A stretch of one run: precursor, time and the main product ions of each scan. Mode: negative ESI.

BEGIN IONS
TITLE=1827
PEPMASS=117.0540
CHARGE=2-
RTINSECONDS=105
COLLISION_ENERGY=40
99.925 999
100.925 83
END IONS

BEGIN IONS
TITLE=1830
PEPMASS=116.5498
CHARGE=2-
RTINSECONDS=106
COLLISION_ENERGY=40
99.924 999
END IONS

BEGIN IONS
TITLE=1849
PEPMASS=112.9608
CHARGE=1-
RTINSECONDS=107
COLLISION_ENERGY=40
68.995 999
END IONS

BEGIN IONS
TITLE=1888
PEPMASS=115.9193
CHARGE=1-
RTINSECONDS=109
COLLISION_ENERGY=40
99.925 999
115.920 910
END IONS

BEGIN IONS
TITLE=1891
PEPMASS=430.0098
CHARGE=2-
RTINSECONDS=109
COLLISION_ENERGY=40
78.958 999
95.443 108
134.942 100
175.206 116
224.004 237
271.855 110
END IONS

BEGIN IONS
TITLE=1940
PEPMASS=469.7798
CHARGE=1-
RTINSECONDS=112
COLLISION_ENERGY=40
98.040 156
103.919 224
154.125 163
218.170 999
218.197 904
287.763 215
END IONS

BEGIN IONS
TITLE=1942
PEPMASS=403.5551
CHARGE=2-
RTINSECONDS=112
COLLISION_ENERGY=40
78.958 874
134.046 301
220.133 289
220.159 840
233.386 178
248.788 177
267.233 999
284.452 205
END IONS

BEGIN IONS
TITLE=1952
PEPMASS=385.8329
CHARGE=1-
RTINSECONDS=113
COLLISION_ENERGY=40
55.004 98
56.327 128
85.564 101
187.974 98
218.418 999
266.065 113
END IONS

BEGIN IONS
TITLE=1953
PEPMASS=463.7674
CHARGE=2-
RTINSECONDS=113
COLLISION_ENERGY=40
81.001 145
193.859 161
218.400 296
218.449 182
263.720 150
267.232 999
283.800 258
305.396 141
548.941 150
900.807 157
END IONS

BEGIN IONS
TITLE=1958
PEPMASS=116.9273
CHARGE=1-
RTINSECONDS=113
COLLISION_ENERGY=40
99.925 169
100.925 12
116.928 999
END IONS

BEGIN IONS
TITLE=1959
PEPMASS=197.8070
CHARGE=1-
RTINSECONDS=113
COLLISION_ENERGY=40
87.924 35
103.919 268
112.984 35
122.893 137
123.901 75
141.911 63
160.841 372
162.838 999
169.906 55
197.807 817
END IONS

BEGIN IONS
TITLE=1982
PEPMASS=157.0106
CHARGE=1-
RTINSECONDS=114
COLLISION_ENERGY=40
89.023 999
125.872 33
END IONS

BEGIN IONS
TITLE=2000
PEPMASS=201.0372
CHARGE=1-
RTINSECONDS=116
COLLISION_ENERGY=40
89.023 999
99.925 40
201.037 75
END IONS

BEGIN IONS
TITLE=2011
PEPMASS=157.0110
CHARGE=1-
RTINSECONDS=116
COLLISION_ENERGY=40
89.023 999
END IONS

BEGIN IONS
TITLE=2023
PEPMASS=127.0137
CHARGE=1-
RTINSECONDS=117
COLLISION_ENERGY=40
71.012 42
85.028 40
86.024 110
99.008 75
99.925 47
100.039 83
127.013 999
END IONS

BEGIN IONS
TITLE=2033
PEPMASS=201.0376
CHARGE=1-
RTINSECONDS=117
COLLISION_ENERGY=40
89.023 999
201.038 68
END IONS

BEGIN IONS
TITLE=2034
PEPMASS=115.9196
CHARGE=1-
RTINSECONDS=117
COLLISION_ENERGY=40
99.925 999
115.920 817
END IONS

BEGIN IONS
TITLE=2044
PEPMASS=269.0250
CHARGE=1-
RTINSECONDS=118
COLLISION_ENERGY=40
89.023 999
103.919 73
116.928 57
122.892 55
152.966 74
157.011 80
178.919 207
201.038 436
224.989 112
231.965 64
END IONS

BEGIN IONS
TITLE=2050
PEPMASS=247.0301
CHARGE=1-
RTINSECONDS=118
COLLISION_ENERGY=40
99.925 491
115.919 172
116.927 944
129.003 835
135.030 159
156.999 460
172.885 145
199.009 284
200.880 313
201.024 999
END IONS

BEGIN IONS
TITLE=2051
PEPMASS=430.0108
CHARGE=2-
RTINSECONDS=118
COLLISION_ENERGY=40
78.958 999
87.924 160
127.740 162
218.664 298
218.715 188
224.765 163
224.786 194
318.114 165
347.900 156
361.925 234
END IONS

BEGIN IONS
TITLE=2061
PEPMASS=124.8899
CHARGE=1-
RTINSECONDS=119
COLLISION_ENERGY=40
82.029 243
89.023 143
96.992 180
97.028 280
98.960 147
124.890 999
END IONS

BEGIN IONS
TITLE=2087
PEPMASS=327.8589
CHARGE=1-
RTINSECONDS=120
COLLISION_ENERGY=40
89.059 181
99.925 999
167.068 179
205.861 302
220.045 645
220.071 472
259.871 313
END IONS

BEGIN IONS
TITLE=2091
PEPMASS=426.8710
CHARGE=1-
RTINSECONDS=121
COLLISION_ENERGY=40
99.924 381
224.094 533
224.115 374
294.866 999
313.113 372
338.856 444
END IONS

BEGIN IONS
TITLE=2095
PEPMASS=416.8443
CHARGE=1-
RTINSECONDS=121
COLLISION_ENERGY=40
84.016 402
99.925 999
218.806 643
224.759 597
224.783 597
281.214 721
294.333 450
391.322 429
END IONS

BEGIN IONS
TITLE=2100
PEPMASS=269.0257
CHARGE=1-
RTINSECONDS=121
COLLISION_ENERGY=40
69.033 98
89.023 999
113.023 254
157.010 112
172.884 148
178.919 156
180.844 100
200.881 190
201.037 430
250.832 120
END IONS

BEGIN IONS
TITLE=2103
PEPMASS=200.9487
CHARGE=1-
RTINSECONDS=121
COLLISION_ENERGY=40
89.023 999
99.924 37
END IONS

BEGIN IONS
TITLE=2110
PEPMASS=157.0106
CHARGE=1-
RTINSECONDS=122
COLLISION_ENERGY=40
69.033 42
89.023 999
END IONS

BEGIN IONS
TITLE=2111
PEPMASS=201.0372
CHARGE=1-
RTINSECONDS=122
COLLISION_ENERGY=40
89.023 999
99.924 53
201.038 75
END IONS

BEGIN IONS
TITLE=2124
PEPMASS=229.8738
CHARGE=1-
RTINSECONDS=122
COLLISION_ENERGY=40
85.928 179
99.924 999
115.920 111
116.927 114
117.927 135
181.897 609
184.875 198
185.962 592
185.981 131
202.887 92
END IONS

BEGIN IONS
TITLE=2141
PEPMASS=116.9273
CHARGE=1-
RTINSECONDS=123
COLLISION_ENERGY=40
99.925 176
100.925 12
116.928 999
END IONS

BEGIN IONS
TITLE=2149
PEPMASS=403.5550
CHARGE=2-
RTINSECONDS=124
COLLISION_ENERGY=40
57.643 197
78.958 917
89.111 219
89.222 191
134.045 201
152.994 203
219.658 370
219.684 917
267.232 999
795.996 235
END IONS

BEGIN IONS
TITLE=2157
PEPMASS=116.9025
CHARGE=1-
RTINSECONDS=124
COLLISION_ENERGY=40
99.925 999
100.925 71
END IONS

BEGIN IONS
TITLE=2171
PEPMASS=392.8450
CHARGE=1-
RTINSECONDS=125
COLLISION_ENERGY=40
60.009 121
146.882 138
199.870 139
200.845 156
219.206 999
278.852 306
END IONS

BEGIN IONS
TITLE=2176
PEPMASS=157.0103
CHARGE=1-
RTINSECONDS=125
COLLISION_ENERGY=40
69.033 75
89.023 999
125.872 38
END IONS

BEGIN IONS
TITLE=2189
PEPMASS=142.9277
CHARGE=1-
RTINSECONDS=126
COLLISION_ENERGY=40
75.008 999
99.924 243
113.925 311
126.974 227
END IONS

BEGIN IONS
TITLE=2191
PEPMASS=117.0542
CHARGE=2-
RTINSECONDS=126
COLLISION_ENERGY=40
99.925 999
100.925 106
END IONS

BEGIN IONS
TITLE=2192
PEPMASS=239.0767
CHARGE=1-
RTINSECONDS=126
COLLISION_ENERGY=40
76.969 53
99.925 80
103.919 102
163.886 86
166.909 130
181.896 704
182.905 49
183.912 999
195.913 63
201.923 49
END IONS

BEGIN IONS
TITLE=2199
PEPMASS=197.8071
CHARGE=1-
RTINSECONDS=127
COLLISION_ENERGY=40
61.987 48
87.924 59
103.919 437
122.893 223
123.901 128
141.911 116
160.841 398
162.838 999
169.906 100
197.807 789
END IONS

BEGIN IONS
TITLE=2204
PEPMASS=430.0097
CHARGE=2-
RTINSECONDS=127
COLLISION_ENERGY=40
62.486 95
63.585 120
68.168 90
78.958 999
139.289 102
189.307 96
220.661 492
341.176 124
END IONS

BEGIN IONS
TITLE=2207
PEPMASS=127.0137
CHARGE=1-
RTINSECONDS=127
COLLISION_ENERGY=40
71.013 61
85.028 70
86.023 94
99.008 71
100.039 70
112.016 45
127.014 999
END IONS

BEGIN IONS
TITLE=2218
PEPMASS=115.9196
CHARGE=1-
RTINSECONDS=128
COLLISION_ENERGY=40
99.925 910
115.920 999
END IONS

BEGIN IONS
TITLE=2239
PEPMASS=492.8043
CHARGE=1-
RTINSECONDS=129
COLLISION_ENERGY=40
78.958 999
139.044 798
261.094 738
267.233 887
END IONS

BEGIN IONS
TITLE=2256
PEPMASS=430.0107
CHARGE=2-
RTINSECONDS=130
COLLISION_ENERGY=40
78.958 999
118.055 122
121.267 128
143.103 131
221.025 565
288.959 115
344.441 139
349.145 136
533.202 118
823.045 123
END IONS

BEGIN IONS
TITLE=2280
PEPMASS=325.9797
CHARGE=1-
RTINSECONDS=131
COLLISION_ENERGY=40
99.924 322
116.927 300
128.034 228
183.992 530
211.987 999
219.839 217
224.776 300
239.903 198
257.993 688
279.857 592
END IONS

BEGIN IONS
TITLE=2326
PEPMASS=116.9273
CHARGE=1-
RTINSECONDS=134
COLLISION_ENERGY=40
99.925 161
100.925 12
116.928 999
END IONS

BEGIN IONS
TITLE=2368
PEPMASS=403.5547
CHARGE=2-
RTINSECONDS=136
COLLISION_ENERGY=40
78.958 843
99.924 278
134.046 262
150.806 186
218.882 178
218.924 310
218.938 278
267.233 999
508.827 191
735.044 209
END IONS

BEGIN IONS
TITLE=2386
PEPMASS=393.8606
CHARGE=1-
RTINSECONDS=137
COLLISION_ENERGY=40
105.131 177
272.847 391
349.870 999
393.862 284
END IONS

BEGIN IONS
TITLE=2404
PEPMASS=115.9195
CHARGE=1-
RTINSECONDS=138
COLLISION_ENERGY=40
99.925 813
115.920 999
END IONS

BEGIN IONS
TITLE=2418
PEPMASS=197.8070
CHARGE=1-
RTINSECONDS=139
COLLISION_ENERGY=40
87.924 55
103.919 448
122.893 206
123.901 118
141.911 107
142.945 43
160.841 347
162.838 999
169.907 98
197.807 808
END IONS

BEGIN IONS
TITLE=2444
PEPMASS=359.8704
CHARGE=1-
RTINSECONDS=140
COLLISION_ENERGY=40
224.780 999
233.879 742
235.265 521
238.265 505
END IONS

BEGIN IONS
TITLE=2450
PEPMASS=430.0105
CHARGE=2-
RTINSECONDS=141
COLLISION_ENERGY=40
78.958 999
106.200 145
135.209 151
180.070 124
213.131 138
221.059 587
303.453 179
352.702 145
359.276 150
655.318 160
END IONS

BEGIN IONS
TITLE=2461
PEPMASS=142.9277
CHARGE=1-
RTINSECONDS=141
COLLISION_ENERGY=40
75.007 999
99.924 362
113.925 448
128.011 230
END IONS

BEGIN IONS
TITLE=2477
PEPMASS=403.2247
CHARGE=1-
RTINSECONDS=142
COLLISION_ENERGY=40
71.886 183
78.958 814
134.046 345
218.882 209
218.934 309
224.783 248
267.233 999
320.844 199
403.223 339
END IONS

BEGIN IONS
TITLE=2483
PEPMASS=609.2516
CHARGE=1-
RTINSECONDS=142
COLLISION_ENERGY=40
102.054 165
128.034 999
146.045 175
192.143 124
219.067 707
219.094 236
457.085 123
491.301 138
603.229 143
609.255 496
END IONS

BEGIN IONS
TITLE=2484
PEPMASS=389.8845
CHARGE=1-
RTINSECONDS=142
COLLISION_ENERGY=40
174.878 999
205.218 387
214.129 419
253.215 545
262.858 591
280.867 622
315.693 456
346.144 427
END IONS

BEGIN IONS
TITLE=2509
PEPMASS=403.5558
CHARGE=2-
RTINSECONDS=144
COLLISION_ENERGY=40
78.958 829
134.046 343
220.563 655
220.590 280
267.233 999
289.886 276
311.639 165
322.699 180
698.819 220
795.644 213
END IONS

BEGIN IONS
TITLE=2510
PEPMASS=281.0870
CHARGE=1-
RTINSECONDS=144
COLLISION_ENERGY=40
99.924 143
103.919 363
115.919 210
130.887 117
164.930 221
174.878 189
219.230 999
237.089 137
END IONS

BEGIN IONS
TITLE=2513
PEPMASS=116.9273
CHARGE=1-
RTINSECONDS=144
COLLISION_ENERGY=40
99.925 174
100.925 13
116.928 999
END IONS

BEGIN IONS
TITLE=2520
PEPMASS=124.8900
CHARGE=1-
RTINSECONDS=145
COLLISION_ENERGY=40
55.029 183
60.981 158
124.890 999
END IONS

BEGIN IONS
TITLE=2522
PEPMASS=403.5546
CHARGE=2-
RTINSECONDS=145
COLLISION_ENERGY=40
78.958 657
81.727 159
121.081 179
134.046 205
191.345 191
218.938 370
223.111 202
224.776 264
267.233 999
289.884 184
END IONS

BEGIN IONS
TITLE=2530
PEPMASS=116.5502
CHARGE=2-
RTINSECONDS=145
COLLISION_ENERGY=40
99.925 999
END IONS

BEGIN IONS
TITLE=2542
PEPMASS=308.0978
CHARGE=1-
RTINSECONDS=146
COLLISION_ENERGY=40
87.008 253
87.924 469
103.919 999
181.897 247
183.912 268
193.860 381
217.860 263
243.880 639
261.891 755
263.867 228
END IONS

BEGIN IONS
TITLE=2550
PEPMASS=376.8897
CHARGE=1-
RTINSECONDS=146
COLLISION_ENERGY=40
64.625 121
65.589 108
66.127 106
99.924 243
212.310 125
218.561 999
297.465 124
END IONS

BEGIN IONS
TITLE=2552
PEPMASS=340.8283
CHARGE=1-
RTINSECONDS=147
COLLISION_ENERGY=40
52.448 607
52.689 515
99.924 644
102.947 596
107.519 504
192.656 531
199.315 607
219.632 804
224.785 999
END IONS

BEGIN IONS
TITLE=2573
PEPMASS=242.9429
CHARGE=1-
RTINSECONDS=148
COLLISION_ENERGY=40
116.927 90
118.965 233
122.893 59
134.894 51
146.960 752
150.020 51
174.955 999
215.005 57
221.178 249
END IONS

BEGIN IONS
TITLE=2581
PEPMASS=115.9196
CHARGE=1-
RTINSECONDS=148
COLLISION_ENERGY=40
99.925 810
115.920 999
END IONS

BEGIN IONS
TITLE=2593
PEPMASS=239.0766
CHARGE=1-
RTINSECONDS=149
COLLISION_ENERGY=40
76.969 45
103.919 55
163.885 94
166.910 120
181.897 614
182.904 48
183.912 999
184.919 44
201.923 75
222.246 49
END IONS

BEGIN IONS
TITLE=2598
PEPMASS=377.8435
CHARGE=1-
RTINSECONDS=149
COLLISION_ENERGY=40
50.975 116
89.924 119
99.924 298
187.851 150
188.857 137
219.187 999
241.182 122
242.154 113
263.132 131
307.805 113
END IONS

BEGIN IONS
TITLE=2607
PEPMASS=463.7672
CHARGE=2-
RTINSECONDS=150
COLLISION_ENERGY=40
80.141 170
204.065 188
220.384 999
267.232 899
275.235 225
283.801 327
378.884 177
723.382 230
845.899 207
869.668 181
END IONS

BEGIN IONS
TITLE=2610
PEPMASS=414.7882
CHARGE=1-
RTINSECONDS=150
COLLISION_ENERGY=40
58.295 264
66.555 269
74.751 246
101.804 246
219.401 999
219.428 990
258.823 638
END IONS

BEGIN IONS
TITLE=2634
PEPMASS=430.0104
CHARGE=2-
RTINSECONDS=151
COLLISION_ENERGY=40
78.958 999
91.171 158
220.975 315
221.001 444
296.097 147
352.928 151
665.485 197
699.274 163
752.457 189
783.317 167
END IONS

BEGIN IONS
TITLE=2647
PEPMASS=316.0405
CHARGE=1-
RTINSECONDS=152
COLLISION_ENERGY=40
99.925 564
112.984 287
119.048 268
136.909 251
180.065 483
194.203 229
202.047 287
203.887 208
219.844 999
248.054 548
END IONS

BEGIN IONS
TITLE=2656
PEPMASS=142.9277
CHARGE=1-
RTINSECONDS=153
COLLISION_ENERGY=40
72.958 250
75.007 999
107.116 242
113.925 305
END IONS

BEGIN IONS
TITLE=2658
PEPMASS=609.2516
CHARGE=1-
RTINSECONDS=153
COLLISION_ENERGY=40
128.034 999
146.045 251
219.927 984
305.316 138
609.251 759
END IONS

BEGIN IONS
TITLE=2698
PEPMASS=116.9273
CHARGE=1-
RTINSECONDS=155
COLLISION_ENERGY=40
73.028 12
99.925 177
100.925 14
116.928 999
END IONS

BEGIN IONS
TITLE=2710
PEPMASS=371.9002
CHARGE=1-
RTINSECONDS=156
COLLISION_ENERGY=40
66.965 278
100.031 307
103.919 413
127.149 309
235.925 999
281.129 331
END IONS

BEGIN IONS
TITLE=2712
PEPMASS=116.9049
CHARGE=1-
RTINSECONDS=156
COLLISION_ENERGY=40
73.028 95
99.925 999
100.925 71
116.907 79
END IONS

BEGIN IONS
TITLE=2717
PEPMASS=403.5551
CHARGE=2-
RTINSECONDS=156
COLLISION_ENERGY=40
63.799 173
78.958 692
134.046 180
142.302 164
179.843 159
220.798 630
243.880 181
267.232 999
281.068 160
403.558 263
END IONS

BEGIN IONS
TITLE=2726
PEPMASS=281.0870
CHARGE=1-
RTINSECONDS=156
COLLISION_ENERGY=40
51.041 218
103.919 432
130.887 243
134.893 315
150.041 382
174.878 295
218.869 289
221.153 999
243.882 226
263.837 248
END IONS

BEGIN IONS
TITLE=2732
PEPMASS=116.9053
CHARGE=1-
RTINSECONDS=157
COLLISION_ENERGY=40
73.028 154
99.925 999
100.925 78
END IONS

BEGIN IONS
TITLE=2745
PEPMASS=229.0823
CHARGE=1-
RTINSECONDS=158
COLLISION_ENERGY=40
99.925 138
138.964 137
141.066 200
181.897 999
182.954 226
184.876 425
185.056 314
202.886 233
210.950 67
229.083 114
END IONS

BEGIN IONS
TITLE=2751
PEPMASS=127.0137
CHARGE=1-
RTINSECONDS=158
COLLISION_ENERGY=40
55.018 46
82.029 49
85.028 70
86.023 140
99.008 51
100.039 90
127.014 999
END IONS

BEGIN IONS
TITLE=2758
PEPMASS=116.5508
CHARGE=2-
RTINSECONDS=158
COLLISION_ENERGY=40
73.028 225
99.925 999
END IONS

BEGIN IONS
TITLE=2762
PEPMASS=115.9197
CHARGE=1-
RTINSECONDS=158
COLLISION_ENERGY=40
73.028 87
99.925 790
115.920 999
END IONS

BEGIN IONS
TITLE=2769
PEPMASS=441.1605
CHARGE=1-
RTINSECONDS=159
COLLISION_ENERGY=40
147.829 234
221.155 999
237.110 239
246.309 234
END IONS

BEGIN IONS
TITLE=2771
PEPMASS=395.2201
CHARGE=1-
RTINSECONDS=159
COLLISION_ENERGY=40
146.938 283
174.937 271
190.928 363
218.986 239
219.038 386
224.765 403
224.786 596
227.202 999
288.145 316
395.222 356
END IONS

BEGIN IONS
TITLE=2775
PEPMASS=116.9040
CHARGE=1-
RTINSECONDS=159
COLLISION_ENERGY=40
73.028 157
99.925 999
100.925 77
116.902 67
END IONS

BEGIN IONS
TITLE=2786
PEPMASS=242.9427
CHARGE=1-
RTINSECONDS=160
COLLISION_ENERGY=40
103.919 77
118.965 205
122.893 69
146.960 732
165.931 47
174.955 999
180.837 48
220.780 59
END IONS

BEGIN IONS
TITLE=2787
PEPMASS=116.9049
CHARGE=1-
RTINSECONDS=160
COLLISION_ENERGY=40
73.028 164
99.925 999
100.925 79
END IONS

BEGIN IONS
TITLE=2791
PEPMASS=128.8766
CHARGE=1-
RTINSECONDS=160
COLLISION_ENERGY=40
61.987 640
68.997 564
84.984 526
85.028 425
99.924 999
113.995 302
128.877 655
END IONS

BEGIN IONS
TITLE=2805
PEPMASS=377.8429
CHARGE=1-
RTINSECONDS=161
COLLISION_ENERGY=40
61.909 171
89.925 219
99.924 317
103.919 222
111.017 157
172.863 230
188.856 180
191.146 170
198.174 145
220.126 999
END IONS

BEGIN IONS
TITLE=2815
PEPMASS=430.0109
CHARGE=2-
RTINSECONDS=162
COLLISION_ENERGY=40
78.958 999
188.089 172
216.331 151
218.684 255
218.738 160
258.212 199
320.131 170
322.759 178
607.562 169
826.952 186
END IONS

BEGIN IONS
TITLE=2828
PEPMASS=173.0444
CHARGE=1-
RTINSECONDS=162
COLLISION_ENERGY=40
75.008 541
99.924 999
100.932 56
100.944 74
111.080 63
114.933 43
115.919 535
116.927 592
128.877 616
154.946 208
END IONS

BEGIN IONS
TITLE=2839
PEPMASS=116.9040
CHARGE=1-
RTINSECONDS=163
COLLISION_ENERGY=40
73.028 73
99.925 999
100.925 75
END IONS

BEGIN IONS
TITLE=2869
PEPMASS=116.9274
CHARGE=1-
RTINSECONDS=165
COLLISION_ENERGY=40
73.028 11
99.925 175
100.925 13
116.928 999
END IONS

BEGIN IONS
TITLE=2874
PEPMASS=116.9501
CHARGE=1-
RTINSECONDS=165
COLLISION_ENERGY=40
73.028 46
99.925 999
100.925 90
116.952 67
END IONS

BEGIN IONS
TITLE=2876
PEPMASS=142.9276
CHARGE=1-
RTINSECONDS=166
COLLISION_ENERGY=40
75.008 999
94.961 146
98.906 150
113.925 361
124.109 134
END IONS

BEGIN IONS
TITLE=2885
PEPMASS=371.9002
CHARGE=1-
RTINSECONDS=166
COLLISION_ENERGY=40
50.655 344
53.578 334
54.005 355
83.450 309
103.919 425
187.654 435
221.525 799
221.551 706
235.927 999
END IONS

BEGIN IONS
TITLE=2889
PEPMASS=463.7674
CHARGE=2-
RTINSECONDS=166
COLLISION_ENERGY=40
73.323 166
78.958 184
85.079 133
116.957 135
120.885 160
219.835 692
267.232 999
347.587 151
921.736 163
END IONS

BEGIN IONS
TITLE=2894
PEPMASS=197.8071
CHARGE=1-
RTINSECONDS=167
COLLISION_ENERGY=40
87.924 65
103.919 560
122.893 315
123.901 153
141.911 147
142.945 53
160.841 417
162.838 999
169.906 120
197.807 728
END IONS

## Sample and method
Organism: Edwardsiella tarda
Mass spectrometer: Agilent 6470A
Time: 5 h
Material: Bacterial cells
Treatment: control (no arginine)
Strain: ATCC 15947
Medium: M9 minimal medium
Sample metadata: sample source: Wild-type
Title: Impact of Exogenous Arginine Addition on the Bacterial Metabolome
